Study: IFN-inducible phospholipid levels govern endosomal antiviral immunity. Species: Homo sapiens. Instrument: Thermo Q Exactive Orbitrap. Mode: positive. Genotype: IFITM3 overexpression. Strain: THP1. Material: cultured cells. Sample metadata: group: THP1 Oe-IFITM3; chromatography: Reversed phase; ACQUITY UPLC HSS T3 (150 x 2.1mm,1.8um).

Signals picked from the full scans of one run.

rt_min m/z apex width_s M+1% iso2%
12.13 973.8927 6.2e4 7 63 -
12.13 1010.9097 5.5e4 6 71 -
12.13 948.8826 4.1e4 7 - -
12.13 999.9078 2.2e4 7 82 -
12.13 953.7933 2.0e4 3 - -
12.13 1129.0082 1.6e4 7 - -
12.16 690.6179 2.1e5 5 48 15
12.16 914.8520 8.9e4 7 67 -
12.16 940.8664 4.3e4 11 64 -
12.16 197.1974 2.5e4 11 - -
12.16 911.8042 1.9e4 3 - -
12.16 716.6334 1.8e5 5 53 18
12.16 824.8056 6.3e4 5 51 -
12.16 551.5393 5.3e4 5 38 -
12.16 285.2253 2.5e4 144 - -
12.16 833.7944 2.0e4 4 - -
12.16 290.0816 1.6e4 96 - -
12.18 850.8213 3.3e5 5 59 19
12.18 876.8371 1.9e5 5 75 23
12.18 946.8778 7.0e4 7 - -
12.18 577.5549 5.6e4 5 45 -
12.18 902.8532 3.1e4 5 - -
12.18 298.2376 1.5e4 61 - -
12.19 972.8940 4.9e4 5 - -
12.19 270.2062 2.5e4 90 - -
12.19 966.8842 2.2e4 7 - -
12.19 267.1953 1.8e4 89 - -
12.19 155.2094 1.8e4 11 - -
12.21 141.1476 1.6e4 25 - -
12.25 986.9100 3.7e5 5 67 26
12.25 591.5707 3.5e5 5 44 10
12.25 565.5552 1.5e5 5 43 -
12.25 916.8683 1.3e5 5 78 31
12.25 905.8661 1.0e5 7 56 -
12.25 1012.9256 9.0e4 5 83 -
12.25 931.8803 7.8e4 5 57 -
12.25 942.8835 5.8e4 5 56 -
12.25 847.8106 5.8e4 5 - -
12.25 869.7920 5.0e4 5 69 -
12.25 895.8077 4.5e4 4 51 -
12.25 1027.9372 3.5e4 4 62 -
12.25 873.8258 3.3e4 5 - -
12.25 169.1624 2.9e4 69 - -
12.25 617.5860 2.8e4 4 - -
12.25 235.2330 2.4e4 20 - -
12.25 911.7818 2.1e4 4 - -
12.25 249.2482 2.1e4 20 - -
12.25 503.3771 1.5e4 64 - -
12.27 960.8943 2.7e5 5 73 32
12.27 1315.2030 7.4e4 4 102 41
12.27 839.8250 3.9e4 4 - -
12.27 1289.1872 3.1e4 4 104 -
12.27 885.7669 2.8e4 5 70 -
12.27 671.5732 2.4e4 6 48 -
12.27 161.1324 1.9e4 5 - -
12.27 147.1168 1.9e4 4 - -
12.27 1002.9289 1.8e4 7 - -
12.27 175.1481 1.6e4 4 - -
12.27 687.5459 1.6e4 4 - -
12.28 935.8815 7.9e4 5 - -
12.28 692.6335 7.3e4 5 62 23
12.28 968.8996 2.1e4 5 72 -
12.30 155.1748 1.7e4 48 - -
12.31 878.8526 9.4e4 5 50 16
12.31 718.6492 3.4e4 4 52 -
12.31 1001.9246 3.0e4 7 - -
12.33 904.8688 4.3e4 5 - -
12.33 974.9096 4.1e4 7 - -
12.33 1000.9256 2.8e4 5 - -
12.33 127.1180 2.0e4 12 - -
12.34 922.8787 4.2e4 6 56 -
12.36 948.8935 3.0e4 6 89 -
12.39 1014.9418 1.4e5 4 70 35
12.39 944.8998 9.8e4 4 62 25
12.39 970.9159 3.8e4 5 71 -
12.40 918.8842 2.0e5 4 64 22
12.40 619.6019 3.8e4 5 39 -
12.42 988.9261 2.2e5 5 71 28
12.42 892.8685 1.5e5 5 67 23
12.42 593.5870 2.4e4 5 - -
12.42 1029.9533 2.4e4 5 84 -
12.42 959.9128 1.7e4 5 - -
12.42 183.1789 1.6e4 7 - -
12.42 249.2431 1.6e4 12 - -
12.43 962.9102 7.5e4 5 69 31
12.43 936.8945 3.9e4 7 63 -
12.43 132.1330 3.0e4 18 - -
12.43 933.8994 2.0e4 6 - -
12.43 249.2402 1.6e4 39 - -
12.45 141.1329 5.5e4 47 - -
12.45 127.1180 2.1e4 14 - -
12.46 1319.2343 9.1e4 4 100 45
12.46 668.6336 8.7e4 4 57 -
12.46 932.8997 2.1e4 5 - -
12.46 170.0940 2.1e4 10 - -
12.48 1002.9406 1.7e4 6 - -
12.48 1293.2179 1.6e4 4 97 -
12.48 155.1016 1.6e4 4 - -
12.49 950.9105 2.5e4 6 76 -
12.51 972.9313 5.2e4 5 61 -
12.54 946.9156 1.1e5 4 69 28
12.54 127.1292 1.9e4 14 - -
12.54 155.1479 5.8e4 12 - -
12.56 1016.9573 5.6e4 5 69 39
12.56 920.8995 4.3e4 5 63 -
12.57 990.9410 2.9e4 5 74 -
12.57 169.1775 2.3e4 57 - -
12.59 239.2248 1.0e5 73 11 36
12.59 266.2437 8.6e4 59 15 -
12.59 249.2654 1.8e4 44 - -
12.59 127.1193 1.6e4 9 - -
12.69 974.9467 2.1e4 5 54 -
12.71 948.9312 1.7e4 4 - -
12.72 155.2092 1.7e4 12 - -
12.72 155.1016 1.7e4 7 - -
12.80 449.1487 1.7e4 78 - -
12.88 252.2280 4.9e4 66 - -
12.88 249.2670 2.3e4 36 - -
12.88 141.0918 1.7e4 43 - -
12.88 257.1276 1.7e4 38 - -
12.88 235.2282 1.7e4 22 - -
12.91 155.1478 5.8e4 26 - -
12.91 141.1331 4.7e4 28 - -
12.91 316.9201 2.0e4 46 - -
12.91 395.3118 2.0e4 41 - -
12.91 366.9754 1.5e4 25 - -
12.92 156.0787 2.7e4 62 - -
12.92 383.2685 1.8e4 35 - -
12.94 637.2850 1.8e4 24 - -
12.94 480.1652 1.5e4 35 - -
12.95 422.2063 2.7e4 33 - -
13.00 180.1091 1.7e5 46 - -
13.00 225.2092 6.2e4 115 - -
13.00 395.1876 3.1e4 36 - -
13.00 235.2256 2.4e4 57 - -
13.00 218.9433 2.3e4 52 - -
13.00 127.1181 2.1e4 19 - -
13.00 249.2400 1.8e4 15 - -
13.06 386.1352 2.6e4 31 - -
13.06 127.1182 1.9e4 10 - -
13.11 359.1162 1.7e4 29 - -
13.12 368.1685 1.6e4 33 - -
13.15 153.0903 1.5e5 45 4 -
13.15 750.5578 1.7e4 33 - -
13.17 464.9524 1.8e4 53 - -
13.17 448.9782 1.6e4 9 - -
13.17 127.1181 1.9e4 5 - -
13.23 265.0866 5.6e4 47 - -
13.23 443.3049 2.0e4 36 - -
13.23 492.1744 1.7e4 17 - -
13.31 169.1640 2.1e4 14 - -
13.31 429.2891 1.9e4 36 - -
13.32 155.2090 1.7e4 22 - -
13.34 155.1480 5.3e4 18 - -
13.34 141.1330 5.0e4 42 - -
13.34 127.1183 2.0e4 10 - -
13.34 398.1449 1.6e4 6 - -
13.35 277.0965 5.6e4 11 - -
13.37 144.0380 7.4e4 10 - -
13.37 155.1490 6.4e4 10 - -
13.37 155.0874 4.6e4 45 - -
13.37 127.1193 2.1e4 4 - -
13.37 363.2309 1.9e4 7 - -
13.37 155.1008 1.6e4 6 - -
13.37 306.2038 5.4e4 5 - -
13.37 445.2332 3.8e4 7 - -
13.37 229.0158 2.0e4 4 - -
13.37 304.0376 1.8e4 6 - -
13.40 210.1350 6.1e4 5 - -
13.40 264.1572 2.7e4 5 - -
13.40 127.1280 2.6e4 72 - -
13.40 339.1780 2.6e4 5 - -
13.40 367.2092 1.6e4 4 - -
13.40 167.1543 1.2e5 205 - -
13.40 343.2955 6.4e4 5 - -
13.40 197.0534 5.3e4 4 - -
13.40 290.2691 4.1e4 5 - -
13.40 818.6374 2.8e4 7 - -
13.40 328.1858 2.2e4 5 - -
13.40 272.2582 2.1e4 5 - -
13.42 268.0608 2.0e5 5 - -
13.42 301.0638 2.0e5 4 17 55
13.42 210.0077 1.4e5 5 - -
13.42 157.1336 8.3e4 5 - -
13.42 305.0593 7.0e4 4 - -
13.42 297.0642 7.0e4 4 - -
13.42 301.2850 6.9e4 9 - -
13.42 270.0578 6.5e4 7 - -
13.42 181.1699 6.3e4 213 - -
13.42 258.0635 6.3e4 5 - -
13.42 275.0537 6.2e4 4 - -
13.42 258.2793 5.0e4 20 - -
13.42 212.0046 4.9e4 5 - -
13.42 354.1208 4.9e4 5 - -
13.42 298.3470 4.5e4 4 - -
13.42 430.2710 3.7e4 5 - -
13.42 277.0523 3.7e4 4 - -
13.42 236.0284 3.5e4 7 - -
13.42 289.9318 3.3e4 3 - -
13.42 240.2326 3.0e4 4 - -
13.42 209.0098 2.4e4 7 - -
13.42 242.0230 2.3e4 3 - -
13.42 329.3162 2.2e4 6 - -
13.42 371.3266 2.1e4 4 - -
13.43 157.0045 4.3e5 5 - -
13.43 243.0440 3.9e5 5 - -
13.43 277.2850 3.8e5 7 17 -
13.43 134.0998 3.7e5 5 8 -
13.43 215.0038 3.4e5 5 - -
13.43 215.0576 3.4e5 5 - -
13.43 198.0311 3.3e5 5 - -
13.43 181.0239 3.2e5 5 23 63
13.43 197.0376 3.0e5 5 - -
13.43 217.0008 2.9e5 5 - -
13.43 219.0389 2.8e5 5 - -
13.43 222.0580 2.7e5 5 - -
13.43 249.0632 2.6e5 6 - -
13.43 332.3311 2.1e5 5 22 -
13.43 304.2999 2.0e5 5 21 -
13.43 239.0843 2.0e5 5 - -
13.43 199.0345 1.9e5 5 - -
13.43 217.0258 1.8e5 5 - -
13.43 295.0697 1.8e5 6 - -
13.43 221.0341 1.7e5 5 - -
13.43 232.0843 1.6e5 5 - -
13.43 192.1107 1.5e5 3 - -
13.43 218.9991 1.4e5 5 - -
13.43 224.0548 1.3e5 3 - -
13.43 200.0353 1.3e5 5 - -
13.43 178.0503 1.3e5 6 - -
13.43 365.1055 1.3e5 7 - -
13.43 283.0855 1.3e5 3 - -
13.43 241.0812 1.2e5 3 - -
13.43 192.0416 1.2e5 5 - -
13.43 368.4251 1.1e5 8 30 -
13.43 232.0368 1.1e5 7 - -
13.43 201.0334 1.1e5 4 - -
13.43 191.0099 1.0e5 6 - -
13.43 258.0885 1.0e5 5 - -
13.43 214.0486 9.6e4 5 - -
13.43 226.0538 9.6e4 3 - -
13.43 173.0220 9.3e4 5 - -
13.43 326.3780 9.0e4 5 - -
13.43 232.1447 8.7e4 4 - -
13.43 162.0005 8.1e4 3 - -
13.43 347.3632 8.1e4 7 - -
13.43 180.0110 8.0e4 3 - -
13.43 222.0215 7.9e4 3 - -
13.43 273.0567 7.5e4 4 - -
13.43 243.0802 7.5e4 3 - -
13.43 251.0677 7.0e4 6 - -
13.43 204.9540 6.9e4 10 - -
13.43 129.1025 6.9e4 6 - -
13.43 407.2683 6.9e4 3 - -
13.43 285.0824 6.8e4 3 - -
13.43 126.9854 6.6e4 3 - -
13.43 290.1253 6.1e4 3 - -
13.43 214.0596 5.9e4 5 - -
13.43 163.9973 5.6e4 3 - -
13.43 277.1193 5.6e4 5 - -
13.43 224.0186 5.4e4 3 - -
13.43 287.0811 5.4e4 3 - -
13.43 275.1149 5.3e4 5 - -
13.43 360.3624 5.1e4 5 - -
13.43 277.0915 4.9e4 3 - -
13.43 182.9919 4.9e4 3 - -
13.43 263.0423 4.8e4 4 - -
13.43 243.9863 4.7e4 3 - -
13.43 182.0079 4.5e4 4 - -
13.43 215.0467 4.4e4 4 - -
13.43 164.0161 4.4e4 3 - -
13.43 172.9757 4.4e4 7 - -
13.43 161.9832 4.3e4 3 - -
13.43 488.3242 3.8e4 5 - -
13.43 220.9964 3.8e4 3 - -
13.43 158.0021 3.8e4 3 - -
13.43 143.1180 3.7e4 5 - -
13.43 165.9963 3.6e4 3 - -
13.43 361.3786 3.6e4 9 - -
13.43 199.2169 3.6e4 4 - -
13.43 251.0346 3.5e4 5 - -
13.43 206.9697 3.3e4 8 - -
13.43 279.0868 3.2e4 5 - -
13.43 166.0205 3.2e4 4 - -
13.43 165.0128 3.0e4 3 - -
13.43 191.1543 2.8e4 4 - -
13.43 284.0948 2.7e4 3 - -
13.43 178.0402 2.6e4 4 - -
13.43 231.0861 2.6e4 3 - -
13.43 375.3944 2.5e4 5 - -
13.43 175.0150 2.4e4 3 - -
13.43 264.2668 2.3e4 3 - -
13.43 175.0403 2.0e4 5 - -
13.43 286.9569 2.0e4 5 - -
13.45 159.0190 4.3e5 7 - -
13.45 160.0168 4.3e5 5 6 -
13.45 248.0653 3.9e5 5 - -
13.45 190.0121 2.4e5 5 - -
13.45 292.1051 2.1e5 5 - -
13.45 231.0388 1.8e5 5 - -
13.45 173.0330 1.7e5 5 - -
13.45 175.0489 1.6e5 5 - -
13.45 250.0607 1.5e5 5 - -
13.45 158.0121 1.5e5 5 - -
13.45 231.0752 1.5e5 5 - -
13.45 171.1856 1.4e5 4 - -
13.45 393.2525 1.4e5 5 26 -
13.45 179.0477 1.3e5 5 - -
13.45 235.2504 1.2e5 9 - -
13.45 289.1282 1.2e5 5 - -
13.45 192.0074 1.1e5 5 - -
13.45 185.2013 1.0e5 5 - -
13.45 157.0145 9.9e4 5 - -
13.45 175.9989 8.6e4 5 - -
13.45 227.0015 8.6e4 6 - -
13.45 175.0288 8.5e4 5 - -
13.45 324.1454 8.5e4 4 - -
13.45 232.0731 8.4e4 5 - -
13.45 165.9653 8.1e4 5 - -
13.45 254.9826 8.1e4 7 - -
13.45 271.9728 8.1e4 4 - -
13.45 177.0440 8.1e4 5 - -
13.45 180.9949 8.0e4 5 - -
13.45 258.0020 8.0e4 3 - -
13.45 237.0472 7.8e4 5 - -
13.45 352.1766 7.8e4 4 - -
13.45 156.0065 7.7e4 5 - -
13.45 257.0043 7.7e4 3 - -
13.45 216.0279 7.2e4 5 - -
13.45 159.0096 6.4e4 5 - -
13.45 224.0009 6.0e4 7 - -
13.45 272.1017 6.0e4 5 - -
13.45 246.0326 5.8e4 6 - -
13.45 250.0697 5.7e4 5 - -
13.45 291.1072 5.6e4 5 - -
13.45 291.1234 5.3e4 5 - -
13.45 235.2539 4.8e4 10 - -
13.45 238.0358 4.6e4 10 - -
13.45 245.0538 4.0e4 4 - -
13.45 158.0222 3.8e4 5 - -
13.45 244.9539 3.8e4 5 - -
13.45 176.1434 3.7e4 5 - -
13.45 225.9976 3.6e4 5 - -
13.45 412.3208 3.5e4 5 - -
13.45 216.0446 3.4e4 4 - -
13.45 293.1150 3.4e4 4 - -
13.45 218.0233 3.3e4 3 - -
13.45 184.0068 3.2e4 3 - -
13.45 235.0748 2.9e4 3 - -
13.45 347.9589 2.9e4 3 - -
13.45 156.1132 2.8e4 3 - -
13.45 145.1699 2.5e4 4 - -
13.45 782.5666 2.3e4 10 - -
13.45 153.1023 1.9e4 5 - -
13.46 226.0228 2.6e5 5 - -
13.46 208.9908 2.5e5 5 - -
13.46 268.9984 2.4e5 7 - -
13.46 218.0100 2.3e5 6 - -
13.46 223.0056 2.2e5 6 - -
13.46 281.9520 2.1e5 5 - -
13.46 228.0217 1.7e5 6 - -
13.46 181.0145 1.7e5 7 - -
13.46 338.1609 1.7e5 4 - -
13.46 158.9724 1.5e5 7 - -
13.46 161.0144 1.4e5 7 - -
13.46 163.9684 1.4e5 5 - -
13.46 286.9481 1.3e5 5 - -
13.46 242.0363 1.3e5 5 - -
13.46 217.1113 1.2e5 5 - -
13.46 225.0025 1.2e5 5 - -
13.46 237.0405 1.2e5 6 - -
13.46 211.0124 1.2e5 10 - -
13.46 238.0608 1.2e5 6 - -
13.46 132.1328 1.2e5 7 - -
13.46 344.9845 1.1e5 5 - -
13.46 162.1489 1.0e5 5 - -
13.46 363.9547 9.4e4 3 - -
13.46 455.2761 8.4e4 3 - -
13.46 244.0333 7.9e4 5 - -
13.46 183.0100 7.1e4 7 - -
13.46 269.2470 6.8e4 4 - -
13.46 243.0565 6.2e4 5 - -
13.46 162.1278 6.2e4 7 - -
13.46 157.1700 6.0e4 8 - -
13.46 216.0531 6.0e4 7 - -
13.46 167.9642 5.9e4 5 - -
13.46 133.1356 5.7e4 10 - -
13.46 245.9715 5.3e4 3 - -
13.46 290.9435 5.2e4 3 - -
13.46 221.2331 4.9e4 5 - -
13.46 408.2505 4.9e4 3 - -
13.46 379.2370 4.7e4 6 - -
13.46 135.0029 4.5e4 5 - -
13.46 132.1311 4.3e4 10 - -
13.46 181.9788 4.3e4 5 - -
13.46 132.0960 4.2e4 8 - -
13.46 180.0453 4.1e4 6 - -
13.46 291.1902 3.6e4 10 - -
13.46 360.1498 3.5e4 5 - -
13.46 243.0317 3.4e4 5 - -
